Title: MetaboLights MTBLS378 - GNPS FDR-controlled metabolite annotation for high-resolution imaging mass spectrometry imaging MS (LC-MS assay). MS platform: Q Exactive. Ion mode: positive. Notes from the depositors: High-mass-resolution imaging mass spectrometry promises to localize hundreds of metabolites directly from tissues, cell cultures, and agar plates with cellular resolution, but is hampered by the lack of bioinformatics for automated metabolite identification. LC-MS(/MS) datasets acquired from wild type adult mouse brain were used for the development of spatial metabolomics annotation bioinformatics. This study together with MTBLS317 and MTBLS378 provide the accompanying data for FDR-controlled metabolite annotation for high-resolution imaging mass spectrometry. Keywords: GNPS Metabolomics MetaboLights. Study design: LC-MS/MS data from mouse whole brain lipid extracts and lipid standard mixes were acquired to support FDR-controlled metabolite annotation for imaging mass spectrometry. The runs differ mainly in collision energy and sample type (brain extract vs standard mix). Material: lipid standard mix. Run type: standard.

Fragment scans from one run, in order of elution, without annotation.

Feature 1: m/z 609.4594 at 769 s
TOP [60-100%]: [104.108; 609.460]
HIGH [25-60%]: [184.074; 408.383; 488.349; 506.360]
MID [5-25%]: [564.401]
LOW [0-5%]: [249.208; 293.839; 449.197]

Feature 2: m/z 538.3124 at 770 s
TOP [60-100%]: [538.316]
MID [5-25%]: [184.074]
LOW [0-5%]: [130.968; 258.957; 270.859; 440.377; 489.356; 507.366; 521.145]

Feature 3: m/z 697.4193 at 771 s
TOP [60-100%]: [184.074]
HIGH [25-60%]: [697.423]
MID [5-25%]: [168.116; 485.337; 505.351; 562.380; 572.678; 628.465; 639.050; 665.456; 688.417]
LOW [0-5%]: [71.904]

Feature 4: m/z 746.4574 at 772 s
TOP [60-100%]: [746.460]
HIGH [25-60%]: [184.074]
MID [5-25%]: [712.462; 728.455]
LOW [0-5%]: [207.203; 220.069; 244.828; 288.858; 289.955; 710.435; 723.764; 737.471]

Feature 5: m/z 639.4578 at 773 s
TOP [60-100%]: [450.285; 562.411]
HIGH [25-60%]: [506.350; 639.455]
MID [5-25%]: [71.070; 71.075; 184.074; 320.148; 376.212; 622.432]

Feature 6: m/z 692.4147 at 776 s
TOP [60-100%]: [184.074; 692.418]
HIGH [25-60%]: [674.407]
MID [5-25%]: [577.520; 658.408]
LOW [0-5%]: [656.393]

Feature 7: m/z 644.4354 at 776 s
TOP [60-100%]: [644.427]
HIGH [25-60%]: [184.074; 283.118]
MID [5-25%]: [395.245; 455.263; 546.523; 567.389; 626.492]
LOW [0-5%]: [223.097; 343.139]

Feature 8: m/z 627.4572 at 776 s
TOP [60-100%]: [627.462]
HIGH [25-60%]: [266.139; 438.285; 550.410]
MID [5-25%]: [71.026; 71.031; 184.074; 308.151; 326.160; 378.265; 610.429]
LOW [0-5%]: [94.030; 104.108; 284.151; 420.273; 480.290; 590.835; 614.169; 621.738]

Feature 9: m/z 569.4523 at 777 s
TOP [60-100%]: [569.455]
MID [5-25%]: [184.073]
LOW [0-5%]: [71.102; 186.850; 247.124]

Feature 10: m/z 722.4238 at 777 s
TOP [60-100%]: [722.424]
MID [5-25%]: [184.074; 704.414]
LOW [0-5%]: [104.108; 361.212; 566.309; 604.324; 622.338; 686.402; 687.410; 688.419; 690.471]

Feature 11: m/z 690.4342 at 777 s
TOP [60-100%]: [690.433]
HIGH [25-60%]: [672.424]
MID [5-25%]: [184.074]

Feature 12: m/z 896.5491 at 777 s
TOP [60-100%]: [184.074]
HIGH [25-60%]: [878.541]
MID [5-25%]: [688.421; 862.542; 887.062; 887.560]
LOW [0-5%]: [879.066]

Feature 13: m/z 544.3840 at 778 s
TOP [60-100%]: [467.337]
HIGH [25-60%]: [355.212]
MID [5-25%]: [225.075; 281.138; 411.274; 527.358; 544.391]

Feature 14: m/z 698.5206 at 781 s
TOP [60-100%]: [184.074]
HIGH [25-60%]: [71.090]
MID [5-25%]: [71.087; 86.990; 219.120; 227.129; 229.145; 267.164; 279.231; 335.260; 351.253; 353.269; 499.899; 507.367; 629.478]
LOW [0-5%]: [222.897; 277.215; 333.046; 340.161]

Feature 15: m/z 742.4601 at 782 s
TOP [60-100%]: [184.074; 742.453]
MID [5-25%]: [173.056; 723.561; 733.457]
LOW [0-5%]: [129.915; 185.077; 287.335; 449.141; 495.130]

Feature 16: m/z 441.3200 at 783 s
TOP [60-100%]: [199.060]
HIGH [25-60%]: [181.051]
MID [5-25%]: [50.909; 89.034; 116.842; 141.896; 141.911; 194.902; 296.803; 311.184; 415.186]

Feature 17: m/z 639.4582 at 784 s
TOP [60-100%]: [450.286; 562.412]
HIGH [25-60%]: [184.073; 320.148; 338.161; 639.461]
MID [5-25%]: [278.139; 432.274; 492.294; 506.356; 622.429]
LOW [0-5%]: [380.167]

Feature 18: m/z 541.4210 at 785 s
TOP [60-100%]: [394.258; 524.394]
HIGH [25-60%]: [71.083; 282.133; 338.196]
MID [5-25%]: [184.074; 263.057; 264.124; 369.227; 431.735; 450.324]
LOW [0-5%]: [327.202; 437.506]

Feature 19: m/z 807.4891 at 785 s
TOP [60-100%]: [184.073]
MID [5-25%]: [798.497]
LOW [0-5%]: [507.799; 723.651]

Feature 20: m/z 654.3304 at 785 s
TOP [60-100%]: [637.306]
MID [5-25%]: [184.074; 654.325]

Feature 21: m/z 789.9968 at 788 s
TOP [60-100%]: [184.074]
LOW [0-5%]: [780.487]

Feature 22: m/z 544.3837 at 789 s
TOP [60-100%]: [243.087; 355.211; 467.337]
MID [5-25%]: [183.065; 184.073; 484.392; 527.358]

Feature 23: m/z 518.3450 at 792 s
TOP [60-100%]: [184.074]
HIGH [25-60%]: [239.140]
MID [5-25%]: [62.960; 75.934; 146.062; 152.045; 177.027; 200.082; 279.854; 316.252]

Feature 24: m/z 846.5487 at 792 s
TOP [60-100%]: [184.074]
HIGH [25-60%]: [828.539; 846.550]
MID [5-25%]: [794.534; 810.528; 812.544]

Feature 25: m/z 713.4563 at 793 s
TOP [60-100%]: [713.457]
HIGH [25-60%]: [184.074]
LOW [0-5%]: [51.968; 206.841; 328.840; 615.491; 704.420]

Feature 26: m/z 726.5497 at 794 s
TOP [60-100%]: [726.550]
MID [5-25%]: [128.144; 184.074; 269.176; 351.253; 529.391; 545.383]
LOW [0-5%]: [139.112; 149.134; 227.129; 229.144; 243.213; 261.223; 277.216; 302.190; 335.259; 378.007; 463.304; 590.441; 611.466; 629.472; 723.705]

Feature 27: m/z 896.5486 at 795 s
TOP [60-100%]: [896.559]
HIGH [25-60%]: [184.074]
MID [5-25%]: [862.542; 878.542; 887.068]
LOW [0-5%]: [104.108; 688.419; 860.533; 887.562]

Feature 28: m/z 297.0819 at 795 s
TOP [60-100%]: [71.410]
HIGH [25-60%]: [71.406]
MID [5-25%]: [57.638; 70.913; 76.840; 167.782; 199.447; 281.053]

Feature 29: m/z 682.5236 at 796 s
TOP [60-100%]: [184.073; 529.388]
HIGH [25-60%]: [547.399; 611.468; 629.474]
MID [5-25%]: [71.096; 229.144; 261.221; 269.177; 335.257; 344.242; 351.253; 488.915; 586.127; 613.475; 637.483; 647.482; 673.428]

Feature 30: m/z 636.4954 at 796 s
TOP [60-100%]: [335.197; 377.207; 447.322; 636.493]
HIGH [25-60%]: [184.074; 317.185; 559.449]
MID [5-25%]: [489.332; 619.464]

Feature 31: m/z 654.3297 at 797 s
TOP [60-100%]: [637.306]
MID [5-25%]: [184.074; 654.328]

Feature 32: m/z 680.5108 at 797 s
TOP [60-100%]: [545.383]
HIGH [25-60%]: [184.073; 351.254; 611.467; 627.462]
MID [5-25%]: [179.143; 277.217; 496.340; 505.353; 629.478; 645.467]

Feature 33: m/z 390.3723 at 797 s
TOP [60-100%]: [390.373]
MID [5-25%]: [264.269]
LOW [0-5%]: [214.797; 383.923]

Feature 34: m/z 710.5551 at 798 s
TOP [60-100%]: [710.554]
HIGH [25-60%]: [529.390]
MID [5-25%]: [71.014; 184.073; 229.145; 261.222; 335.257; 547.395; 611.465; 613.482; 629.482; 692.545]
LOW [0-5%]: [71.011; 128.144; 227.127; 252.981; 269.176; 338.770; 351.254; 489.358; 491.373; 678.469]

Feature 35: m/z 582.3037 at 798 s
TOP [60-100%]: [582.305]
MID [5-25%]: [184.073]
LOW [0-5%]: [61.071; 204.016; 238.109; 249.783; 302.192; 368.245; 452.299; 517.233]

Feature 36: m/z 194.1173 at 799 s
TOP [60-100%]: [194.118]
HIGH [25-60%]: [71.029]
MID [5-25%]: [71.034; 135.045]
LOW [0-5%]: [84.114]

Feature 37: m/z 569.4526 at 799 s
TOP [60-100%]: [569.452]
HIGH [25-60%]: [71.020]
MID [5-25%]: [71.024; 184.074; 422.292]
LOW [0-5%]: [98.989; 141.825; 159.809; 310.167; 371.671; 415.178; 546.341; 552.428]

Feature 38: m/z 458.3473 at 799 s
TOP [60-100%]: [255.123; 311.185; 441.322]
HIGH [25-60%]: [367.248]
MID [5-25%]: [269.174; 381.302; 458.352]

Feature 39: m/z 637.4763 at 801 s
TOP [60-100%]: [637.480]
HIGH [25-60%]: [423.285]
MID [5-25%]: [184.074; 448.325; 507.343]
LOW [0-5%]: [335.198; 336.200; 378.213; 447.321; 465.334; 525.355; 535.407; 553.422; 560.452; 577.456]

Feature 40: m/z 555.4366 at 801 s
TOP [60-100%]: [254.139; 366.264]
HIGH [25-60%]: [478.390; 555.438]
MID [5-25%]: [236.128; 538.409]
LOW [0-5%]: [70.968; 70.972]

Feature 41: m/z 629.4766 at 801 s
TOP [60-100%]: [629.478]
HIGH [25-60%]: [611.468]
MID [5-25%]: [71.011; 351.253; 569.423]
LOW [0-5%]: [184.074; 277.218; 335.258]

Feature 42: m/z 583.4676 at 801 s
TOP [60-100%]: [583.469]
MID [5-25%]: [71.096; 184.073]
LOW [0-5%]: [58.897; 145.141; 147.988; 201.120]

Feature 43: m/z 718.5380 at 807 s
TOP [60-100%]: [603.535]
MID [5-25%]: [184.073; 701.508; 718.541]

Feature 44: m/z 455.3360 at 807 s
TOP [60-100%]: [283.190]
HIGH [25-60%]: [153.054; 171.065]
MID [5-25%]: [283.219]
LOW [0-5%]: [332.354; 439.340]

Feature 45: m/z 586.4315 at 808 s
TOP [60-100%]: [586.432]
HIGH [25-60%]: [184.074]
MID [5-25%]: [70.991]
LOW [0-5%]: [63.932; 70.995; 90.889; 236.027; 264.784; 468.262; 552.147]

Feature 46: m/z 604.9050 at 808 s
TOP [60-100%]: [604.905]
HIGH [25-60%]: [184.074]
MID [5-25%]: [264.269; 265.273; 460.299; 586.402]
LOW [0-5%]: [258.196; 345.823]

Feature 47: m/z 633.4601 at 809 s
TOP [60-100%]: [408.384]
MID [5-25%]: [615.450; 633.465]
LOW [0-5%]: [184.073]

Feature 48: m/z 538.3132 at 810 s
TOP [60-100%]: [366.264; 538.314]
HIGH [25-60%]: [236.128; 254.139]
MID [5-25%]: [184.074]

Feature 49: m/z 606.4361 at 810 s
TOP [60-100%]: [606.434]
HIGH [25-60%]: [184.074]
MID [5-25%]: [70.971; 70.975]
LOW [0-5%]: [124.961; 281.343; 290.331]

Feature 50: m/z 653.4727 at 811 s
TOP [60-100%]: [292.154; 464.301; 653.476]
HIGH [25-60%]: [352.176; 576.426]
MID [5-25%]: [184.074; 310.167; 404.279; 636.441]
LOW [0-5%]: [334.169]

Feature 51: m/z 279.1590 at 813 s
TOP [60-100%]: [149.023]
MID [5-25%]: [57.071]

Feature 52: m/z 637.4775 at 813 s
TOP [60-100%]: [577.458]
MID [5-25%]: [184.073; 465.333; 637.476]

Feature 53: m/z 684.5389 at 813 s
TOP [60-100%]: [184.074; 229.144; 491.373; 531.403; 631.490]
HIGH [25-60%]: [337.273; 613.488; 649.505]
MID [5-25%]: [82.095; 213.836; 269.175; 297.083; 348.902; 351.255; 369.263; 430.454; 485.479; 509.381; 535.162; 579.463]

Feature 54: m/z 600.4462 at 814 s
TOP [60-100%]: [600.453]
HIGH [25-60%]: [184.073]
MID [5-25%]: [555.403; 565.412]
LOW [0-5%]: [119.038; 268.005; 352.731; 489.393; 559.281]

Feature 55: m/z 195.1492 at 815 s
TOP [60-100%]: [89.060]
HIGH [25-60%]: [133.086]
MID [5-25%]: [185.887; 186.134]

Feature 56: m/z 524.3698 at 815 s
TOP [60-100%]: [524.371]
MID [5-25%]: [184.074; 339.292; 506.290; 507.426]
LOW [0-5%]: [103.920; 106.050; 180.998; 185.101; 195.150; 247.805; 419.262; 489.057]

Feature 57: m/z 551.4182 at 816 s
TOP [60-100%]: [488.350; 506.361]
HIGH [25-60%]: [408.384]
MID [5-25%]: [291.171; 292.174; 379.268; 534.436]
LOW [0-5%]: [404.301]

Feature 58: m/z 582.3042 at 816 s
TOP [60-100%]: [582.305]
MID [5-25%]: [71.053; 71.058; 184.073]
LOW [0-5%]: [52.974; 136.147; 320.249; 349.250; 368.246; 472.665; 536.849]

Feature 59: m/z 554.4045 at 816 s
TOP [60-100%]: [554.406]
HIGH [25-60%]: [184.074; 424.270]
MID [5-25%]: [71.022; 71.026]
LOW [0-5%]: [121.844; 126.068; 213.980; 266.135; 331.719; 365.248; 371.100; 477.378; 491.360]

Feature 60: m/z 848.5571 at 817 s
TOP [60-100%]: [184.073; 848.558]
HIGH [25-60%]: [830.546]
MID [5-25%]: [185.077; 186.078; 796.540; 812.536; 814.551]
LOW [0-5%]: [794.527]
